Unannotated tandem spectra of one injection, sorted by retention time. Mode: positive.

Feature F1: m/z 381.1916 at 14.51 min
          m/z    norm. int.
---------------------------
      95.0119            17
     120.9743            14
     123.0413            53
     137.0615            21
     179.0694            20
     197.0777            19
     207.0617            14
     209.0742            13
     215.0306            21
     224.1952            13
     233.1592            29
     235.1007            19
     249.1071            17
     251.1260            21
     253.1071            44
     254.0888            13
     257.0799            19
     268.1244            13
     271.0963            14
     307.1871            14
     308.7923            13
     313.1463            91
     314.1599            14
     321.1692            13
     325.1780            15
     357.0425            22
     379.1720            60
     381.1937           100

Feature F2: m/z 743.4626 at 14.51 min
          m/z    norm. int.
---------------------------
      81.0071            10
     145.1016            10
     148.9973            42
     167.0096             9
     177.0893             9
     209.0786            12
     211.1090            12
     232.0669            10
     253.1055             9
     333.1646            13
     357.1449            11
     433.3391             9
     437.1797            10
     465.2338            22
     497.3023            10
     563.3770            11
     597.4486            10
     610.2610             9
     617.4578            15
     660.3704            10
     681.2611            11
     686.1168            12
     740.7037            14
     741.3612            13
     741.4357            13
     741.5251            12
     741.6716            20
     743.4606           100

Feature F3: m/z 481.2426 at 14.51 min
          m/z    norm. int.
---------------------------
      80.9492            13
     117.0513            17
     121.0997            13
     169.0435            13
     175.9973            14
     184.1081            14
     197.0787            16
     200.9738            16
     215.0995            15
     216.9225            16
     222.0860            14
     224.0629            16
     233.1180            14
     237.1501            14
     251.0702           100
     251.1681            23
     253.1091            24
     277.1416            23
     344.2144            15
     349.1432            21
     373.2136            16
     408.1942            20
     416.9733            15
     435.2662            15
     439.2478            15
     441.1298            14
     451.8224            13
     479.3338            13

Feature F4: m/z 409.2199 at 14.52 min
          m/z    norm. int.
---------------------------
     123.0391            41
     135.0003            17
     137.0546            36
     149.0986            20
     151.0071            18
     163.0727            21
     165.0926            22
     181.0828            49
     187.0486            19
     207.1366            19
     209.0864            25
     210.1986            18
     237.1111            46
     237.1562            26
     263.1203            22
     279.1462            27
     289.0755            18
     304.1548            20
     335.2067            25
     341.0330            18
     343.2057            18
     349.2172            19
     377.1898            19
     385.0374            20
     407.1977           100
     407.2297            74
     407.2931            20
     407.3154            27

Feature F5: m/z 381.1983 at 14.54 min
          m/z    norm. int.
---------------------------
     120.9853            13
     121.0639            23
     123.0405            26
     134.0451            13
     137.0539            40
     149.0956            16
     155.0458            16
     158.9635            19
     164.0839            29
     174.9391            12
     175.0386            15
     179.0320            13
     183.0426            18
     201.0219            15
     203.0347            12
     215.0350            21
     240.8728            17
     257.0788            24
     258.0927            19
     265.0896            15
     271.0952            14
     271.1403            12
     313.1458           100
     314.1429            17
     352.2163            12
     379.1829            17
     379.2427            36
     381.1946            53

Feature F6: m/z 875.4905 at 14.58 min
          m/z    norm. int.
---------------------------
     146.9811             7
     158.9694            12
     196.9996             8
     200.9480            14
     226.9518            69
     268.1828             8
     285.9428             6
     286.9921            59
     289.0000            12
     317.2049             7
     327.0167             7
     327.8224             6
     329.0264            17
     336.9255             7
     362.9350             9
     397.9882             9
     430.9044            10
     559.5121            11
     597.2557             7
     599.2636             8
     605.2345            38
     608.8855            10
     621.2128             6
     631.2363             7
     669.0698             9
     871.7672             8
     873.4272            19
     875.4954           100

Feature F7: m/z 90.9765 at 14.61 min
          m/z    norm. int.
---------------------------
      78.9981            21
      79.9966            16
      83.9973            18
      87.9378             2
      88.0045           100
      89.0008            29

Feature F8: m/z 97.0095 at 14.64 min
          m/z    norm. int.
---------------------------
      78.9977            16
      87.9999            41
      89.0032            14
      97.0108           100

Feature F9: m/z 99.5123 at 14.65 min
          m/z    norm. int.
---------------------------
      78.9990            25
      79.9961             6
      82.9888             2
      83.9952             9
      87.0047             3
      88.0041           100
      88.0546             3
      89.0018            23
      91.0018             2
      93.0018             2
      96.0105             4
      97.0099            93
      98.0064            35

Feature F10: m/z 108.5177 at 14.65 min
          m/z    norm. int.
---------------------------
      77.0000             5
      77.9976             8
      79.0001             6
      80.0060             5
      80.9369             3
      81.9357             2
      82.9976             8
      86.0061            17
      87.0044           100
      87.9858             4
      88.0029             7
      89.0035             5
      90.9899             4
      93.0143             4
      93.0685             3
      96.0098            75
      97.0084            23
      98.0144            66
      99.9463             9
     100.9398             3
     103.9290             4
     104.0180             6
     105.0155             5
     106.0103             7

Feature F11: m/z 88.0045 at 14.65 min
          m/z    norm. int.
---------------------------
      76.0015            28
      77.9990           100
      78.9994            23
      84.9126            27
      85.0058            46
      86.0068            56
      88.0050            38

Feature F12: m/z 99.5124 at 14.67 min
          m/z    norm. int.
---------------------------
      78.0001             7
      78.9988            24
      79.0203             2
      79.9957             8
      80.0202             2
      83.9973             3
      84.9947             3
      87.0035             9
      88.0039            52
      88.9781             2
      89.0016            31
      92.9998             3
      96.0096             3
      97.0101           100
      97.9858             4
      98.0071            46

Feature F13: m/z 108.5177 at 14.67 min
          m/z    norm. int.
---------------------------
      77.9995            45
      78.9995             3
      82.0143             2
      82.9953             9
      86.0083             3
      87.0044           100
      87.9238             2
      88.0055             5
      88.0234             3
      95.0112            12
      96.0084            59
      97.0096             8
      98.0112             6
      99.0142             6
     105.0140             3
     106.0136             2

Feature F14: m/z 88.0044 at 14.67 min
          m/z    norm. int.
---------------------------
      77.9368            35
      78.0002           100
      78.0877            39
      83.9979            36
      85.0090            55
      86.0080            61
      86.1093            25
      88.0057            67

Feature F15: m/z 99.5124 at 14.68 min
          m/z    norm. int.
---------------------------
      77.9982            11
      78.9994            33
      79.9968            10
      87.0050            11
      87.9640             5
      88.0039           100
      88.0772             3
      89.0007            39
      95.9959             9
      96.0095             7
      97.0087            85
      98.0018            38

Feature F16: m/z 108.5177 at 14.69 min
          m/z    norm. int.
---------------------------
      77.9982            16
      82.9977             3
      85.0080             2
      86.0066             6
      87.0042           100
      90.9897             3
      94.0135             4
      95.0113             4
      96.0094            37
      97.0035             4
      98.0143             4
      99.0092             3
      99.9464             7

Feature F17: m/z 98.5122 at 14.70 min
          m/z    norm. int.
---------------------------
      77.9994            21
      82.9962            27
      86.0069            27
      87.0042           100
      88.0074             7
      96.0086            44
      96.0822             2
      97.0117            54

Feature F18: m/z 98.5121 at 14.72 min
          m/z    norm. int.
---------------------------
      77.9988            38
      79.0016             4
      82.9960            14
      86.0063             7
      87.0046           100
      88.0043            13
      89.9397             2
      90.0059             3
      94.8557             2
      96.0095            96
      97.0087            10

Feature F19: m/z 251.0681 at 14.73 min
          m/z    norm. int.
---------------------------
      83.9273            15
      84.0792            19
     113.9684            18
     120.0441            15
     124.9679            16
     137.9429            11
     141.9563            11
     142.0723            24
     143.0958            15
     153.1259            16
     159.9703            12
     165.0528            14
     185.0603            17
     193.0916            13
     196.0726            21
     201.0530            13
     206.1816            11
     210.9871            15
     213.0548            12
     219.8270            12
     221.0609            15
     224.1141            15
     226.8952            15
     227.9573            28
     228.8824            20
     232.1555            19
     246.9650            14
     251.0680           100

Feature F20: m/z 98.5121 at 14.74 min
          m/z    norm. int.
---------------------------
      77.9986            42
      78.9990             3
      82.9966            11
      87.0042           100
      87.0252             2
      87.1144             3
      88.0053             5
      89.0038             3
      90.9478             4
      92.0011             5
      96.0097            51
      97.0075             8

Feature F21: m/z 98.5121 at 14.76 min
          m/z    norm. int.
---------------------------
      77.9986            17
      82.9968             5
      86.0091             2
      87.0036           100
      88.0013             5
      95.0113             5
      96.0098            71
      97.0086            17

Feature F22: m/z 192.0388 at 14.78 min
          m/z    norm. int.
---------------------------
      84.9605            71
     119.0228            43
     133.0296            45
     136.0292            52
     138.0085            45
     142.0333            42
     143.0237            41
     145.9661            48
     146.9837            57
     152.0299            40
     153.0710            49
     154.9550            52
     159.0075            55
     161.0589            43
     163.9446            46
     164.9932            40
     169.0220            40
     169.9566            47
     171.0286            48
     172.0274           100
     174.0481            53
     176.0357            52
     177.0453            93
     178.0541            45
     181.0536            53
     186.0480            41
     186.9535            55
     188.0443            42

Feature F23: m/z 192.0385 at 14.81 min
          m/z    norm. int.
---------------------------
     105.9600            78
     124.9986            33
     128.0625            37
     128.9522            60
     133.0301            33
     135.0431            35
     142.0082            50
     142.0815            30
     144.0578            30
     146.9599            43
     146.9799            62
     149.9451            29
     150.0078            33
     150.9476            29
     151.0108            30
     156.9745            29
     158.9610            35
     159.0244            39
     160.0181           100
     161.0392            54
     164.9847            36
     167.9580            50
     167.9788            49
     172.0301            91
     180.0343            47
     185.0554            47
     187.0418            31
     192.0407            33

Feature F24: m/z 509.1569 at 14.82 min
          m/z    norm. int.
---------------------------
     213.0544             3
     243.0570             3
     251.0389             5
     251.0672            58
     252.0714            14
     263.0356             2
     269.0762             9
     272.0548             3
     281.0796           100
     282.0833            18
     296.0827             4
     299.0886            26
     371.1004             5
     377.1002             3
     386.0826             3
     386.1045             4
     392.1111             3
     401.1107             5
     410.1153             4

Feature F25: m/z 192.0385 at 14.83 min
          m/z    norm. int.
---------------------------
      84.9590            34
     102.9482            21
     123.9656            19
     125.0062            22
     128.9509            70
     133.0400            19
     133.9652            24
     135.0421            31
     138.9613            19
     150.0550            19
     151.0412            21
     152.0283            33
     159.9465            21
     160.0158            52
     161.9714            20
     163.0169            20
     164.9854            24
     166.9992            19
     168.9862            22
     172.0248           100
     173.0294            20
     176.9579            20
     181.0387            26
     185.0542            30
     189.0594            29
     190.0555            20
     190.0868            31
     192.0400            67

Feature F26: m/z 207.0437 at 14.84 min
          m/z    norm. int.
---------------------------
      84.9591           100
      96.0889             7
     113.9687             6
     115.9603             8
     120.9551             6
     125.9866            71
     127.9551             6
     128.9516            19
     142.0040             9
     142.9626             6
     143.9944            33
     144.0563             8
     144.9827             6
     146.9650            24
     149.0808             6
     154.9635             5
     157.9865             5
     162.0002            10
     172.9845             6
     183.0179             5
     188.0680             7
     196.0364             8
     200.0480            37
     202.0874             8
     205.0482            17
     207.0414            15

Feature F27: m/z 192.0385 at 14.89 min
          m/z    norm. int.
---------------------------
      82.0243            18
     105.9610            17
     111.9849            17
     113.9665            21
     123.9638            21
     128.9504            79
     134.8889            18
     135.8980            17
     136.9576            17
     143.0841            17
     146.9621            40
     148.9887            34
     155.0105            25
     162.9783            16
     164.9817            26
     167.0240            19
     167.9512            30
     167.9683            24
     170.9711            36
     171.0330            20
     172.0263           100
     177.0334            28
     181.0314            48
     185.0577            73
     186.0695            21
     187.0374            20
     190.0291            28
     192.0383            67

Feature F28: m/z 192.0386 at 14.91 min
          m/z    norm. int.
---------------------------
      80.9428            14
      88.9343            15
     105.9591            21
     121.9599            19
     123.9611            14
     125.0142            14
     128.0172            24
     128.9514            77
     134.9805            17
     139.0160            16
     140.0014            16
     144.9709            18
     148.0196            14
     152.9306            14
     160.0180           100
     164.8868            16
     164.9843            59
     167.9748            16
     168.9854            18
     169.0211            15
     172.0282            90
     175.0365            16
     181.0319            35
     185.0579            92
     186.0655            25
     188.0516            15
     190.0369            25
     192.0389           100

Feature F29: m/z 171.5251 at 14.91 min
          m/z    norm. int.
---------------------------
      84.9603            20
      86.0222            20
      88.0130            17
      88.9527            14
      88.9715            15
     104.0113            15
     113.9629            45
     115.9608            16
     125.9642            20
     126.9661            16
     129.9350            16
     130.0072           100
     130.9643            17
     131.9330            22
     132.0038            57
     132.9630            16
     133.0642            21
     137.9640            60
     139.9619            16
     139.9875            20
     144.0767            20
     147.9679            27
     148.0301            21
     148.9742            23
     149.9419            16
     158.9620            15
     160.0176            15
     163.0416            17

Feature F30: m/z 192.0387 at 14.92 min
          m/z    norm. int.
---------------------------
      88.9681            15
     113.9362            14
     123.9627            21
     127.0583            15
     128.9511            62
     130.0185            16
     131.0477            17
     144.9664            24
     146.9589            32
     146.9871            20
     149.9570            25
     151.0127            19
     151.9507            17
     158.0385            16
     160.0173            47
     161.0387            16
     162.9927            15
     164.9894            26
     167.9504            16
     169.0255            15
     171.0721            15
     172.0268           100
     181.0317            36
     181.2104            16
     185.0580            28
     189.0509            20
     190.0331            17
     192.0369            28

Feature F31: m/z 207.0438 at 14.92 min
          m/z    norm. int.
---------------------------
      84.9598            53
     112.9750            14
     113.9638            18
     118.9716            11
     121.0753            11
     122.1053            17
     125.9867           100
     128.9497            12
     131.0840            11
     132.9773            14
     139.9642            18
     141.9712            11
     143.9958            37
     153.9817            14
     156.9629            11
     167.0145            12
     173.9756            13
     183.0463            13
     184.0085            13
     184.9491            13
     185.0600            32
     186.0287            13
     187.0303            21
     190.8457            13
     191.9519            11
     203.0748            11
     205.2086            17
     207.0409            50

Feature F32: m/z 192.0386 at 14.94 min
          m/z    norm. int.
---------------------------
     119.0494            14
     121.9700            11
     123.9652            21
     125.9611            11
     128.9496            67
     131.9713            11
     133.0645            19
     134.1263            14
     135.0417            10
     142.0053            12
     146.9626            52
     149.9656            25
     151.9362            11
     160.0171            56
     161.0346            20
     162.1098            12
     163.0331            15
     164.9842            30
     167.9764            21
     168.9595            12
     172.0275           100
     175.0459            13
     181.0330            25
     185.0606            19
     186.0612            23
     188.0547            12
     190.0360            11
     192.0382            62

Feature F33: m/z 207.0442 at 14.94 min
          m/z    norm. int.
---------------------------
      84.9463            33
      84.9622            17
     102.9505            22
     113.9642            66
     119.0869            37
     121.1048            20
     123.9649            20
     125.9855            43
     126.9567            32
     127.9184            29
     128.9496           100
     130.9416            17
     130.9597            21
     131.0111            21
     143.9981            47
     145.0454            17
     145.9678            24
     147.0458            23
     151.9771            28
     152.9483            20
     156.0365            17
     158.0273            17
     169.0520            20
     174.0289            17
     178.0297            21
     194.0944            19
     201.0990            23
     207.0477            33

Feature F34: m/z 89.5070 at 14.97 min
          m/z    norm. int.
---------------------------
      77.9988            36
      81.9370             7
      82.9968             7
      86.0061             6
      87.0045           100
      88.0051             2

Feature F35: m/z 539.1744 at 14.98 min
          m/z    norm. int.
---------------------------
     281.0792           100
     282.0819            14
     299.0899            11

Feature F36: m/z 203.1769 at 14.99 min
          m/z    norm. int.
---------------------------
      91.0536            14
     108.9561             6
     113.9640             6
     116.9720             9
     119.0868             8
     126.9637             6
     127.0550             9
     128.0622            57
     128.9521            45
     129.0687            11
     129.9537             8
     131.9732            10
     146.9637            12
     147.1174            10
     151.0128            17
     155.0598             8
     157.0660            14
     160.0175            51
     160.9575             8
     163.0222            10
     169.0228             7
     171.0430             7
     172.0264            26
     184.0502             7
     185.0605           100
     186.0639            13
     192.0374             9
     203.1808            24

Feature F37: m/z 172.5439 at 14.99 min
          m/z    norm. int.
---------------------------
      84.9370            32
      84.9595            29
      87.0440            27
      89.9371            22
      90.9038            28
      91.0553            25
     102.9486            29
     111.0084            22
     122.9687            23
     125.1001            24
     129.9495            42
     130.0089            56
     131.9276            71
     131.9738            36
     132.0023           100
     138.9810            31
     139.9881            82
     141.9801            51
     150.0155            63
     151.0106            42
     153.9609            27
     155.9701            27
     156.0081            24
     160.0176            85
     161.0362            43
     169.0683            25
     170.0401            31
     170.9847            24

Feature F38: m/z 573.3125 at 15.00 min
          m/z    norm. int.
---------------------------
      81.0322             6
     125.0578             7
     183.1001             4
     213.0555             5
     228.0810             3
     229.0817             3
     243.0603             2
     243.1721            19
     244.1745             5
     251.0686             3
     258.0890             2
     327.1563             2
     344.2240             2
     345.2396           100
     346.2444            24
     349.0629             2
     349.1419            44
     350.1454             2

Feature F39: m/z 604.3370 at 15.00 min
          m/z    norm. int.
---------------------------
      81.0322             6
      95.0877             2
     125.0588            10
     183.0985             4
     213.0550            18
     214.0580             5
     228.0754            10
     229.0478             2
     229.0871             4
     230.0931             2
     243.0645             5
     243.1729            20
     244.1779             5
     248.0611             2
     258.0908             3
     259.0972             3
     267.0357             3
     281.0800             8
     303.0627             3
     345.2408           100
     346.2430            18
     347.2435             2
     349.1416            56
     350.1469             6
     371.1008             2
     374.0028             3
     386.1082             7
     491.1500             7

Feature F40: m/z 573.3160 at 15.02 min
          m/z    norm. int.
---------------------------
      81.0302             3
      84.9584             2
     119.0862             3
     125.0572            11
     183.1008             8
     201.0942             2
     213.0543            14
     228.0773             3
     229.0805             2
     243.0648             8
     243.1434             3
     243.1727            40
     244.1748             5
     251.0688             3
     261.9582             2
     331.0518             3
     343.2274             4
     345.2420           100
     346.2442            26
     347.2474             7
     349.0832             2
     349.1412            55
     350.1467             4
     365.0362             2
     368.0112             3
     379.0702             4
     405.1318             3
     427.1510             4

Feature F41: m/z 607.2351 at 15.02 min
          m/z    norm. int.
---------------------------
     213.0559             6
     229.0855             2
     243.0662             7
     243.1734             5
     244.1774             4
     281.0752             5
     345.2418             8
     346.2439            14
     347.2450             4
     349.1422           100
     350.1435            18
     351.1478             3
     386.1130            10
     491.1416             8

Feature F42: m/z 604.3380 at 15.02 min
          m/z    norm. int.
---------------------------
      81.0314             7
      81.0698             3
     107.0875             3
     119.0881             3
     125.0572             7
     183.0999             5
     211.0737             3
     213.0544            22
     228.0818             8
     229.0847             5
     230.0893             3
     243.0668             5
     243.1727            26
     244.1785             3
     258.0931             3
     259.0919             4
     281.0797             9
     299.0881             4
     327.1667             4
     345.1890             3
     345.2405           100
     346.2421            23
     347.2447             5
     349.1428            93
     350.1444            13
     374.0146             6
     386.1151             7
     491.1393             7

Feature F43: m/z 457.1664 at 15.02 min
          m/z    norm. int.
---------------------------
     159.0443             4
     175.0395            15
     187.0383             8
     187.0722             3
     189.0542             2
     201.0541             3
     201.0893             6
     211.0773             4
     213.0547             4
     214.0621             9
     215.0704             2
     229.0862           100
     230.0907            18
     231.0919             3
     433.0985             3

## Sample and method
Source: Citrus sinensis
Acquired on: maXis 4G
Preparation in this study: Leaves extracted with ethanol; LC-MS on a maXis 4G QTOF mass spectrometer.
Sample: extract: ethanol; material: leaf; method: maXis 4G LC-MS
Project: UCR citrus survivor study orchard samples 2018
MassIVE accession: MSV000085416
